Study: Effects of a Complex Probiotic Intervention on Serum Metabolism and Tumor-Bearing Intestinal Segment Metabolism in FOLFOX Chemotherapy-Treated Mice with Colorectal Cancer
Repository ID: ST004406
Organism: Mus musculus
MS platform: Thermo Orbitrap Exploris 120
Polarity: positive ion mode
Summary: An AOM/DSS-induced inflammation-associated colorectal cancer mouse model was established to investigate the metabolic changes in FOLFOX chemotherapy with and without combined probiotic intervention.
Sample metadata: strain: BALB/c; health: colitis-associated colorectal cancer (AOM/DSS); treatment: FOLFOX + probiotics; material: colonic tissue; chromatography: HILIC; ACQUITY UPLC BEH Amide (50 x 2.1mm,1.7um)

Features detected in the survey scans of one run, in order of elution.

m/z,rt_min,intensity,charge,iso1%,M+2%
884.613,0.57,1.9e6,-,-,-
840.587,0.57,1.8e6,1,54,-
89.843,0.57,1.6e6,-,-,-
848.655,0.57,1.6e6,1,55,-
214.253,0.57,1.6e6,-,-,-
153.066,0.57,1.3e6,-,-,-
850.668,0.57,1.3e6,-,-,-
846.639,0.57,9.8e5,-,-,-
804.591,0.57,8.1e5,-,-,-
778.574,0.58,3.3e6,1,45,-
864.646,0.58,3.3e6,1,68,-
88.290,0.58,3.1e6,-,-,-
780.590,0.58,2.6e6,1,57,-
520.332,0.58,2.2e6,1,21,-
89.619,0.58,2.1e6,-,-,-
788.557,0.58,2.1e6,1,43,-
92.845,0.58,1.8e6,-,-,-
87.064,0.58,1.8e6,-,-,-
88.401,0.58,1.5e6,-,-,-
92.510,0.58,1.4e6,-,-,-
88.066,0.58,1.4e6,-,-,-
87.842,0.58,1.4e6,-,-,-
221.113,0.58,1.3e6,-,-,-
800.556,0.58,1.0e6,-,-,-
90.957,0.58,9.9e5,-,-,-
564.358,0.58,8.1e5,-,-,-
88.178,0.58,6.9e5,-,-,-
87.954,0.58,6.6e5,-,-,-
497.235,0.58,6.4e5,-,-,-
453.209,0.58,6.3e5,-,-,-
144.065,0.58,5.1e5,-,-,-
870.540,0.58,4.8e5,-,-,-
93.069,0.58,4.7e5,-,-,-
89.955,0.59,2.6e6,-,-,-
360.362,0.59,2.3e6,-,-,-
90.290,0.59,1.9e6,-,-,-
846.539,0.59,1.7e6,1,57,-
824.611,0.59,1.7e6,1,49,-
764.558,0.59,1.6e6,1,52,-
872.554,0.59,1.2e6,1,66,-
83.170,0.59,1.1e6,-,-,-
746.511,0.59,9.4e5,1,42,-
92.958,0.59,8.7e5,-,-,-
762.542,0.59,8.2e5,1,43,-
83.394,0.59,8.1e5,-,-,-
92.621,0.59,6.9e5,-,-,-
93.182,0.59,5.7e5,-,-,-
380.330,0.59,5.1e5,-,-,-
92.286,0.59,4.2e5,-,-,-
83.506,0.59,4.1e5,-,-,-
786.481,0.59,4.1e5,-,-,-
202.652,0.59,4.0e5,-,-,-
83.618,0.59,4.0e5,-,-,-
808.077,0.59,3.5e5,-,-,-
89.731,0.60,2.1e6,-,-,-
828.550,0.60,1.8e6,1,45,-
754.573,0.60,1.5e6,1,49,-
738.541,0.60,1.3e6,1,53,-
844.524,0.60,1.2e6,1,54,-
85.399,0.60,1.1e6,-,-,-
80.503,0.60,9.7e5,-,-,-
821.583,0.60,8.9e5,-,-,-
173.092,0.60,6.9e5,-,-,-
85.511,0.60,5.4e5,-,-,-
83.282,0.60,5.1e5,-,-,-
80.615,0.60,4.9e5,-,-,-
90.402,0.60,3.3e5,-,-,-
88.510,0.60,3.2e5,-,-,-
89.395,0.60,3.0e5,-,-,-
84.397,0.61,1.5e6,-,-,-
822.596,0.61,8.8e5,1,64,-
740.558,0.61,8.0e5,1,70,-
1085.861,0.61,7.7e5,1,54,-
1113.890,0.61,6.0e5,-,-,-
87.736,0.61,4.3e5,-,-,-
195.644,0.61,3.7e5,-,-,-
762.480,0.61,3.2e5,-,-,-
134.098,0.61,3.0e5,-,-,-
91.054,0.62,2.8e6,-,-,-
790.535,0.62,2.2e6,-,-,-
824.553,0.62,1.8e6,1,41,27
91.056,0.62,1.1e6,-,-,-
800.612,0.62,9.6e5,1,48,-
87.624,0.62,7.6e5,-,-,-
722.511,0.62,7.3e5,-,-,-
318.315,0.62,6.6e5,-,-,-
212.237,0.62,6.2e5,-,-,-
76.075,0.62,4.3e5,-,-,-
90.291,0.62,4.2e5,-,-,-
82.844,0.62,3.8e5,-,-,-
82.509,0.62,3.5e5,-,-,-
774.598,0.63,3.0e6,1,50,14
87.512,0.63,2.7e6,-,-,-
87.288,0.63,2.4e6,-,-,-
184.073,0.63,1.1e6,-,-,-
338.260,0.63,7.0e5,-,-,-
608.384,0.63,4.3e5,-,-,-
86.728,0.63,3.6e5,-,-,-
761.679,0.65,7.0e5,-,-,-
276.268,0.65,5.6e5,-,-,-
83.068,0.65,4.2e5,-,-,-
190.148,0.65,3.0e5,-,-,-
716.558,0.66,1.5e6,1,51,-
728.558,0.66,1.4e6,-,-,-
284.331,0.66,1.3e6,-,-,-
82.957,0.66,1.0e6,-,-,-
730.572,0.66,9.4e5,1,30,-
784.486,0.66,7.5e5,-,-,-
84.062,0.66,7.2e5,-,-,-
82.733,0.66,5.8e5,-,-,-
784.505,0.66,4.5e5,-,-,-
370.367,0.66,3.1e5,-,-,-
85.507,0.66,2.3e5,-,-,-
84.081,0.67,3.2e6,-,-,-
368.352,0.67,1.5e6,1,27,-
256.300,0.67,1.3e6,1,15,-
791.539,0.67,1.1e6,-,-,-
778.536,0.67,7.2e5,-,-,-
788.522,0.67,4.7e5,-,-,-
652.412,0.67,4.6e5,-,-,-
85.395,0.67,4.4e5,-,-,-
784.077,0.67,3.9e5,-,-,-
782.058,0.67,2.2e5,-,-,-
342.336,0.68,2.7e6,1,31,-
754.535,0.68,2.4e6,1,51,-
700.525,0.68,1.2e6,1,50,-
84.733,0.68,1.2e6,-,-,-
366.336,0.68,7.4e5,-,-,-
84.947,0.68,2.9e5,-,-,-
102.091,0.68,2.2e5,-,-,-
798.538,0.69,3.2e6,1,50,-
81.395,0.69,3.1e6,-,-,-
318.279,0.69,2.5e6,1,24,-
702.543,0.69,1.6e6,1,36,-
729.560,0.69,5.8e5,-,-,-
340.320,0.69,5.5e5,-,-,-
704.557,0.69,5.3e5,-,-,-
770.060,0.69,4.4e5,-,-,-
184.206,0.69,4.1e5,-,-,-
82.953,0.69,4.0e5,-,-,-
204.105,0.69,3.5e5,-,-,-
168.113,0.69,3.3e5,-,-,-
189.644,0.69,3.1e5,-,-,-
150.058,0.69,2.4e5,-,-,-
674.510,0.69,2.2e5,-,-,-
372.243,0.70,2.7e6,1,31,-
770.509,0.70,9.1e5,-,-,-
302.305,0.70,8.4e5,-,-,-
771.066,0.70,5.1e5,1,51,-
81.171,0.70,4.0e5,-,-,-
82.729,0.70,3.0e5,-,-,-
228.268,0.71,1.4e6,1,15,-
81.507,0.71,1.4e6,-,-,-
314.305,0.71,4.0e5,-,-,-
696.438,0.71,3.7e5,-,-,-
783.070,0.71,2.7e5,-,-,-
79.842,0.71,2.4e5,-,-,-
742.536,0.72,3.3e6,1,46,-
720.589,0.72,2.6e6,1,41,-
81.731,0.72,1.9e6,-,-,-
728.521,0.72,1.1e6,1,43,-
693.560,0.72,4.6e5,-,-,-
81.842,0.72,4.4e5,-,-,-
702.505,0.72,4.1e5,-,-,-
690.543,0.72,4.0e5,1,69,-
738.506,0.72,3.6e5,-,-,-
314.341,0.72,3.3e5,-,-,-
454.389,0.72,2.8e5,-,-,-
704.522,0.73,2.3e6,1,48,-
826.595,0.73,9.2e5,1,35,-
288.289,0.73,9.0e5,-,-,-
300.191,0.73,7.6e5,-,-,-
348.326,0.73,5.0e5,1,37,-
758.062,0.73,4.5e5,1,74,-
714.506,0.73,3.6e5,-,-,-
78.616,0.73,3.3e5,-,-,-
80.062,0.73,3.0e5,-,-,-
299.080,0.73,2.4e5,-,-,-
718.536,0.75,3.1e6,1,47,-
113.071,0.75,1.7e6,-,-,-
78.505,0.75,8.3e5,-,-,-
281.295,0.75,2.4e5,-,-,-
207.097,0.76,2.2e6,1,7,-
358.227,0.76,1.9e6,1,21,-
226.180,0.76,1.7e6,1,16,-
244.190,0.76,1.0e6,-,-,-
692.558,0.76,1.0e6,-,-,-
337.237,0.76,9.6e5,1,20,-
692.522,0.76,6.2e5,1,33,-
690.505,0.76,3.6e5,-,-,-
530.533,0.76,2.5e5,-,-,-
570.457,0.76,2.3e5,-,-,-
270.315,0.77,1.4e6,1,25,-
318.300,0.77,1.1e6,-,-,-
251.077,0.77,7.4e5,-,-,-
168.065,0.77,5.9e5,-,-,-
159.076,0.77,5.0e5,-,-,-
509.288,0.77,4.6e5,-,-,-
529.529,0.77,4.3e5,-,-,-
372.274,0.77,4.3e5,-,-,-
150.055,0.77,4.3e5,-,-,-
167.081,0.77,3.6e5,-,-,-
811.675,0.77,3.2e5,-,-,-
811.664,0.77,3.1e5,-,-,-
339.289,0.77,3.0e5,-,-,-
427.361,0.77,2.9e5,-,-,-
813.681,0.77,2.4e5,-,-,-
177.087,0.78,1.9e6,-,-,-
428.373,0.78,1.5e6,1,29,-
217.118,0.78,1.3e6,-,-,-
678.505,0.78,8.1e5,1,39,-
212.118,0.78,6.1e5,-,-,-
448.342,0.78,5.7e5,1,30,-
800.581,0.78,5.3e5,1,42,-
750.599,0.78,3.7e5,1,54,-
122.071,0.78,3.0e5,-,-,-
842.586,0.78,2.6e5,-,-,-
482.404,0.78,2.4e5,-,-,-
337.273,0.78,2.3e5,-,-,-
120.065,0.78,2.3e5,-,-,-
828.603,0.78,2.3e5,-,-,-
99.092,0.79,3.8e5,-,-,-
452.221,0.79,3.5e5,-,-,-
517.330,0.79,3.3e5,-,-,-
110.071,0.80,1.2e6,-,-,-
400.305,0.80,1.0e6,1,22,-
166.050,0.80,8.0e5,-,-,-
112.058,0.80,7.2e5,-,-,-
398.290,0.80,5.7e5,-,-,-
175.086,0.80,4.8e5,-,-,-
430.404,0.80,4.4e5,-,-,-
233.092,0.80,4.0e5,-,-,-
267.108,0.80,3.4e5,-,-,-
316.320,0.80,2.9e5,-,-,-
814.561,0.80,2.5e5,1,61,-
274.274,0.81,2.0e6,1,19,-
426.357,0.81,9.5e5,-,-,-
282.119,0.81,5.9e5,-,-,-
731.607,0.81,4.6e5,-,-,-
215.102,0.81,4.4e5,-,-,-
802.592,0.81,4.0e5,1,62,-
171.055,0.81,3.3e5,-,-,-
411.187,0.81,2.9e5,-,-,-
242.284,0.82,2.6e6,1,18,-
232.129,0.82,9.6e5,-,-,-
214.118,0.82,6.2e5,-,-,-
444.332,0.82,5.5e5,-,-,-
344.212,0.82,2.9e5,-,-,-
190.089,0.82,2.3e5,-,-,-
440.300,0.83,1.7e6,1,30,-
416.300,0.83,1.3e6,-,-,-
231.058,0.83,8.4e5,-,-,-
248.124,0.83,5.2e5,-,-,-
412.269,0.83,4.9e5,-,-,-
729.594,0.83,4.2e5,1,28,-
88.076,0.83,4.1e5,-,-,-
774.561,0.83,3.8e5,-,-,-
341.211,0.83,3.8e5,-,-,-
116.070,0.83,3.5e5,-,-,-
660.512,0.83,3.1e5,1,44,-
363.253,0.83,3.1e5,-,-,-
162.077,0.83,3.0e5,-,-,-
349.154,0.83,3.0e5,-,-,-
868.644,0.83,2.6e5,-,-,-
545.271,0.83,2.6e5,-,-,-
78.175,0.83,2.5e5,-,-,-
421.256,0.83,2.5e5,-,-,-
200.237,0.84,2.3e6,1,18,-
189.066,0.84,1.2e6,-,-,-
146.060,0.84,6.8e5,-,-,-
174.074,0.84,6.3e5,-,-,-
701.561,0.84,5.7e5,-,-,-
513.318,0.84,5.5e5,-,-,-
388.269,0.84,5.5e5,-,-,-
149.071,0.84,5.3e5,-,-,-
497.279,0.84,5.2e5,1,36,-
191.081,0.84,4.9e5,-,-,-
417.224,0.84,4.9e5,1,45,-
359.221,0.84,4.2e5,-,-,-
433.199,0.84,4.0e5,-,-,-
207.076,0.84,3.5e5,-,-,-
414.285,0.84,3.1e5,-,-,-
442.317,0.84,2.4e5,-,-,-
88.112,0.86,2.2e6,-,-,-
75.100,0.86,7.5e5,-,-,-
97.076,0.86,4.9e5,-,-,-
426.148,0.86,4.7e5,-,-,-
281.095,0.86,4.6e5,-,-,-
294.119,0.86,4.0e5,-,-,-
367.173,0.86,2.6e5,-,-,-
246.069,0.86,2.3e5,-,-,-
346.331,0.87,1.9e6,1,21,-
286.310,0.87,1.1e6,1,25,-
221.092,0.87,9.8e5,-,-,-
204.065,0.87,7.7e5,-,-,-
129.066,0.87,5.4e5,-,-,-
118.086,0.87,3.4e5,-,-,-
842.630,0.87,2.7e5,1,56,-
235.119,0.88,1.4e6,1,10,-
326.088,0.88,1.3e6,1,16,-
393.225,0.88,7.2e5,-,-,-
511.303,0.88,5.5e5,1,27,-
180.087,0.88,4.5e5,-,-,-
303.166,0.88,3.5e5,-,-,-
776.576,0.88,3.2e5,1,44,-
495.306,0.88,3.0e5,-,-,-
317.182,0.88,2.6e5,-,-,-
260.160,0.89,9.2e5,-,-,-
132.102,0.89,6.1e5,-,-,-
302.305,0.89,5.9e5,-,-,-
290.134,0.89,5.5e5,-,-,-
377.230,0.89,5.0e5,-,-,-
90.055,0.89,4.9e5,-,-,-
332.316,0.89,4.7e5,-,-,-
214.253,0.89,3.6e5,-,-,-
319.227,0.89,3.3e5,-,-,-
284.295,0.89,3.2e5,-,-,-
104.070,0.89,3.0e5,-,-,-
331.197,0.89,3.0e5,-,-,-
301.216,0.89,2.5e5,-,-,-
272.294,0.90,8.5e5,-,-,-
136.087,0.90,4.7e5,-,-,-
167.048,0.90,3.3e5,-,-,-
129.102,0.90,3.0e5,-,-,-
262.139,0.91,1.2e6,-,-,-
95.060,0.91,9.5e5,-,-,-
300.289,0.91,8.2e5,-,-,-
155.095,0.91,4.5e5,-,-,-
282.279,0.91,3.9e5,-,-,-
81.045,0.91,3.6e5,-,-,-
112.087,0.91,3.6e5,-,-,-
356.104,0.91,2.6e5,-,-,-
424.342,0.91,2.3e5,-,-,-
340.129,0.91,2.2e5,-,-,-
201.087,0.92,2.7e6,1,8,-
165.051,0.92,2.2e6,-,-,-
335.221,0.92,1.6e6,1,22,-
523.243,0.92,1.6e6,1,26,-
317.211,0.92,1.3e6,1,22,-
137.046,0.92,7.1e5,-,-,-
313.154,0.92,6.2e5,-,-,-
371.229,0.92,5.6e5,-,-,-
240.095,0.92,4.9e5,-,-,-
316.284,0.92,4.0e5,-,-,-
256.069,0.92,4.0e5,-,-,-
341.073,0.92,2.7e5,-,-,-
439.266,0.92,2.3e5,-,-,-
391.188,0.92,2.2e5,-,-,-
258.279,0.92,2.2e5,-,-,-
507.269,0.93,2.1e6,1,26,-
423.214,0.93,1.5e6,1,26,-
288.155,0.93,1.5e6,1,13,-
181.028,0.93,1.1e6,-,-,-
449.266,0.93,1.0e6,1,28,-
313.273,0.93,9.0e5,1,21,-
400.342,0.93,8.9e5,-,-,-
530.345,0.93,7.8e5,1,31,-
304.285,0.93,5.2e5,-,-,-
273.090,0.93,3.6e5,-,-,-
340.107,0.93,3.1e5,-,-,-
502.314,0.93,2.7e5,-,-,-
648.338,0.93,2.7e5,-,-,-
407.240,0.94,2.5e6,1,24,-
326.111,0.94,2.2e5,-,-,-
83.060,0.95,2.2e6,-,-,-
170.092,0.95,1.8e6,-,-,-
432.420,0.95,3.2e5,-,-,-
446.399,0.95,3.2e5,-,-,-
271.140,0.95,2.8e5,-,-,-
375.213,0.95,2.3e5,-,-,-
186.221,0.97,2.7e6,1,13,-
283.103,0.97,7.9e5,-,-,-
183.061,0.97,5.2e5,-,-,-
142.035,0.97,3.6e5,-,-,-
72.081,0.97,3.1e5,-,-,-
184.003,0.97,2.6e5,-,-,-
355.248,0.97,2.6e5,-,-,-
86.096,0.97,2.6e5,-,-,-
151.061,0.98,1.4e6,-,-,-
321.059,0.98,4.8e5,-,-,-
401.345,0.98,2.3e5,-,-,-
74.060,0.99,7.2e5,-,-,-
119.081,0.99,4.5e5,-,-,-
305.085,0.99,3.1e5,-,-,-
188.201,0.99,2.5e5,-,-,-
244.129,1.00,1.5e6,1,11,-
334.155,1.00,1.2e6,1,17,-
272.160,1.00,1.1e6,1,13,-
140.002,1.00,1.0e6,-,-,-
199.001,1.00,5.6e5,-,-,-
158.165,1.00,5.4e5,-,-,-
122.081,1.00,5.2e5,-,-,-
97.040,1.00,4.0e5,-,-,-
124.024,1.00,3.9e5,-,-,-
126.102,1.00,3.1e5,-,-,-
88.050,1.00,2.9e5,-,-,-
104.992,1.00,2.6e5,-,-,-
150.112,1.01,1.3e6,-,-,-
307.075,1.02,6.2e5,1,16,-
140.118,1.02,5.3e5,-,-,-
